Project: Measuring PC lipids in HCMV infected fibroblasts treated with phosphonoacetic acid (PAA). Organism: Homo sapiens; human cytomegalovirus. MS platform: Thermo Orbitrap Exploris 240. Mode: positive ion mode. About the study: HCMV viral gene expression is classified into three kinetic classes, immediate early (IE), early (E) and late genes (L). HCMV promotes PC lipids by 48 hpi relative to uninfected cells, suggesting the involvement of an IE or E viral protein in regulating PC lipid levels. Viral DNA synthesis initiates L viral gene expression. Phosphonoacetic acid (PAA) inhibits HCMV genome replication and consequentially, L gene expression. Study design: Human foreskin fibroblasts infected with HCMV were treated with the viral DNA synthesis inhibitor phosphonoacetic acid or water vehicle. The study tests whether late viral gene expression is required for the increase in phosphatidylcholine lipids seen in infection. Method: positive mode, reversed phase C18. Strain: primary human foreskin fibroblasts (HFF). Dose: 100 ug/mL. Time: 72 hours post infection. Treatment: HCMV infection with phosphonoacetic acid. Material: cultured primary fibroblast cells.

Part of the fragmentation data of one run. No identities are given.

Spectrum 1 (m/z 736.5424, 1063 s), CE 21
[102.9296(2.56), 102.9873(2.89), 134.1085(2.65), 142.0022(2.76), 426.1812(3.05), 551.3250(7.72), 607.3916(17.37), 663.4527(14.37), 736.5419(100.00)]

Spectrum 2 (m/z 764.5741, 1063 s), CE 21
[102.1276(100.00), 103.1311(43.60), 104.1346(13.38), 109.9707(11.83), 202.0897(26.88), 208.9533(13.54), 306.7731(12.42)]

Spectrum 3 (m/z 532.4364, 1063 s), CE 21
[63.7283(18.05), 65.9267(16.77), 70.2965(17.74), 74.3312(18.71), 75.2526(16.30), 77.4218(17.13), 142.1223(100.00), 143.4508(17.97), 273.5249(20.36)]

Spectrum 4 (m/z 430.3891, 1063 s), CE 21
[53.9642(7.38), 60.0808(20.31), 64.0270(7.60), 64.9774(16.06), 158.9640(100.00), 196.9520(8.46), 211.0275(7.84), 280.9053(8.11), 335.3919(7.78), 369.3502(7.57), 393.8679(8.81), 430.3884(24.80)]

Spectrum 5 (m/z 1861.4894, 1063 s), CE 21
[153.3384(69.34), 154.1025(76.51), 252.6011(74.90), 423.7738(77.69), 439.5102(100.00), 511.2785(77.64), 569.1660(72.56), 1280.5226(82.86), 1651.8239(82.18)]

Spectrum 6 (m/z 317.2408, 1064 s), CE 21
[102.1277(100.00), 224.9846(7.48), 249.9220(7.47)]

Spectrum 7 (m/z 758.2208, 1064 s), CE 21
[135.9594(2.90), 149.0448(9.16), 221.0842(5.83), 225.0430(7.72), 241.2170(2.75), 281.0514(11.38), 285.0098(4.72), 293.2608(3.68), 299.0620(23.43), 341.0183(11.13), 344.9766(4.14), 355.0695(10.57), 359.0286(14.61), 377.8786(3.82), 410.0703(3.38), 415.0362(13.73), 429.0880(10.41), 490.4570(2.88), 503.1079(11.63), 701.4728(3.06), 725.4590(2.98), 758.2216(100.00)]

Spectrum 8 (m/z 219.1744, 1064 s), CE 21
[69.9267(2.17), 78.8980(1.86), 120.9782(1.92), 219.1742(100.00)]

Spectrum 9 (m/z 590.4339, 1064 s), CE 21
[86.9859(14.06), 102.1277(100.00), 259.7254(12.05), 279.9904(13.68), 361.6568(13.82), 371.7300(13.68), 386.1125(14.28), 399.2104(14.56), 565.1696(14.82), 590.4303(25.46)]

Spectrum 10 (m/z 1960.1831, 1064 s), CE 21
[164.8548(73.05), 187.5720(76.56), 268.0587(79.83), 275.3853(81.79), 349.3591(87.06), 446.2600(83.50), 457.2001(76.56), 500.3758(79.54), 794.9641(100.00), 855.3294(76.95), 908.8617(88.62), 1787.9056(93.75), 1805.1680(94.09)]

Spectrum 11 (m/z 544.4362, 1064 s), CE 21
[112.9523(53.05), 113.0144(52.69), 137.8312(60.49), 154.1596(78.40), 218.9848(59.93), 227.0828(100.00)]

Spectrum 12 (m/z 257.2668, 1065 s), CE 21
[104.0332(1.05), 121.9807(0.91), 195.0128(1.63), 196.0054(1.69), 199.8553(1.02), 257.2669(100.00)]

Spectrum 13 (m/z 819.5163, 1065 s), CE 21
[156.1745(83.74), 209.0907(66.36), 211.8493(70.90), 552.4182(68.95), 608.6499(59.28), 625.1057(100.00)]

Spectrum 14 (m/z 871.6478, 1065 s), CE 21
[118.8856(9.23), 209.2012(100.00), 334.2661(9.69), 434.4683(10.24), 641.3724(9.62), 648.1273(10.89), 833.7097(10.60)]

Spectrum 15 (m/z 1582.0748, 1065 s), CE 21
[175.2560(66.41), 177.6184(78.17), 192.4289(74.27), 192.4674(97.27), 195.8228(87.45), 218.3031(82.18), 271.1731(83.98), 308.1023(71.39), 387.1985(77.05), 460.5597(81.01), 532.0569(82.23), 711.8578(100.00)]

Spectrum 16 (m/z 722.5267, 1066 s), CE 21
[92.0054(2.28), 185.0468(2.23), 194.8712(2.11), 247.2774(2.14), 251.7520(2.33), 320.1736(2.17), 495.2649(9.06), 516.0326(2.14), 537.0415(2.21), 551.3275(23.05), 607.3896(29.35), 650.9490(2.17), 663.4524(31.01), 722.5262(100.00)]

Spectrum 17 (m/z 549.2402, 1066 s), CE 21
[83.2639(100.00), 100.0414(92.19), 116.8612(86.43), 118.2939(87.99), 130.5307(89.21), 151.3893(90.67), 250.8398(96.88)]

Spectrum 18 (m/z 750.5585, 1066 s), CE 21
[88.1120(100.00), 750.5581(55.08)]

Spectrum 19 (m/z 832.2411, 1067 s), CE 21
[93.0657(6.99), 111.9011(6.93), 221.0844(18.31), 259.7227(7.54), 260.8870(8.24), 281.0523(13.21), 299.0622(21.02), 324.2600(6.05), 355.0699(72.85), 397.9882(7.98), 429.0868(8.94), 447.2418(7.47), 599.5574(7.03), 832.2400(100.00)]

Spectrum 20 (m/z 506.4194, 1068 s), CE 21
[67.0357(73.10), 84.0998(71.83), 155.8994(64.99), 200.7876(71.83), 330.0735(80.71), 347.0171(75.73), 348.8310(100.00), 496.4124(77.44)]

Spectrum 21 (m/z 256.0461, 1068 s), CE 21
[125.1072(10.52), 194.0092(61.60), 256.0460(100.00)]

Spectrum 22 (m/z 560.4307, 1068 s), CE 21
[123.9103(35.30), 170.1538(100.00), 188.1646(38.53), 479.4293(36.65)]

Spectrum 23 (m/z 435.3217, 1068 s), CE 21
[57.9865(28.10), 218.0976(30.30), 321.3900(31.42), 355.1126(24.68), 435.3264(100.00)]

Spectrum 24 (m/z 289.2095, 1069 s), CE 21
[54.7531(11.71), 57.8373(12.74), 62.1610(12.02), 64.6005(9.69), 70.6122(11.49), 71.9342(10.25), 77.2969(11.75), 82.8750(10.94), 88.1121(100.00), 90.5945(10.95), 91.3001(11.57), 122.7297(10.25), 136.7088(12.33), 158.7710(13.68), 180.3367(12.19)]

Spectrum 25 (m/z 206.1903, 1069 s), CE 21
[125.1071(8.01), 206.1902(100.00)]

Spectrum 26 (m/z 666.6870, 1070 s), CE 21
[102.1276(100.00), 128.0968(5.02), 178.8870(4.80), 484.4792(6.01), 497.2708(6.29), 565.5646(15.08), 642.8666(5.91), 666.6882(21.03)]

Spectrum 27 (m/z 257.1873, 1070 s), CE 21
[73.0469(0.89), 81.9282(0.99), 83.9386(0.89), 119.8889(0.92), 153.1393(1.02), 157.0983(0.85), 194.0099(1.25), 195.0126(1.48), 196.0058(1.05), 257.1875(100.00)]

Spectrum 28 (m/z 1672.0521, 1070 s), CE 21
[187.4396(92.97), 216.4243(100.00), 273.6313(82.76), 336.0943(93.36), 734.8036(92.53), 810.0250(92.82), 1252.7893(84.72)]

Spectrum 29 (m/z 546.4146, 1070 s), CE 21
[127.1118(34.89), 156.1385(100.00), 229.0804(45.44), 322.1817(35.80)]

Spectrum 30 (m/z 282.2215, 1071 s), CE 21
[52.0517(3.75), 143.8229(3.53), 282.2216(100.00)]

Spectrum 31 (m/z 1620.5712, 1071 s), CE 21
[187.5936(79.00), 224.5505(75.78), 233.0706(78.71), 257.7142(93.51), 278.5698(78.96), 350.1992(77.39), 509.2815(85.74), 1140.5581(100.00)]

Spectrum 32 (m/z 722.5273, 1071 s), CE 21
[91.0152(56.54), 244.0417(62.35), 493.3515(78.37), 609.3992(100.00), 710.8121(64.11)]

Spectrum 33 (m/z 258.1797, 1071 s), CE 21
[140.0859(3.21), 196.0056(8.64), 211.1655(3.08), 258.1787(100.00)]

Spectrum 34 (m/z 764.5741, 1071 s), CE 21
[102.1277(100.00), 764.5740(36.94)]

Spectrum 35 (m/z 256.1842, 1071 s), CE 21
[125.1076(0.75), 194.0093(4.17), 256.1840(100.00)]

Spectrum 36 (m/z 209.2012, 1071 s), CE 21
[149.0233(4.56), 167.0338(0.81), 209.2010(100.00)]

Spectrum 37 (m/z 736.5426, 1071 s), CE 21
[107.0151(2.66), 208.2526(2.71), 551.3281(9.70), 607.3915(12.82), 663.4512(10.64), 729.7519(2.85), 736.5421(100.00)]

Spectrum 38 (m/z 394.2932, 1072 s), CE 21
[77.0664(22.86), 80.9077(20.86), 111.1183(25.65), 149.0234(35.19), 151.0282(31.89), 209.1175(100.00), 359.9858(24.67)]

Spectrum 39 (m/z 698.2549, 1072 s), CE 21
[83.1070(19.62), 102.1278(21.97), 221.0847(27.03), 224.1517(19.52), 239.0942(20.74), 266.0178(18.59), 295.1034(38.79), 369.1222(34.03), 451.9513(16.75), 495.7706(20.91), 512.8929(21.63), 631.1602(19.90), 698.2527(100.00)]

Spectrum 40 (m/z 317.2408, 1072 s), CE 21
[99.8850(7.81), 99.9963(5.62), 102.1276(100.00), 137.8306(7.65), 299.1598(6.95)]
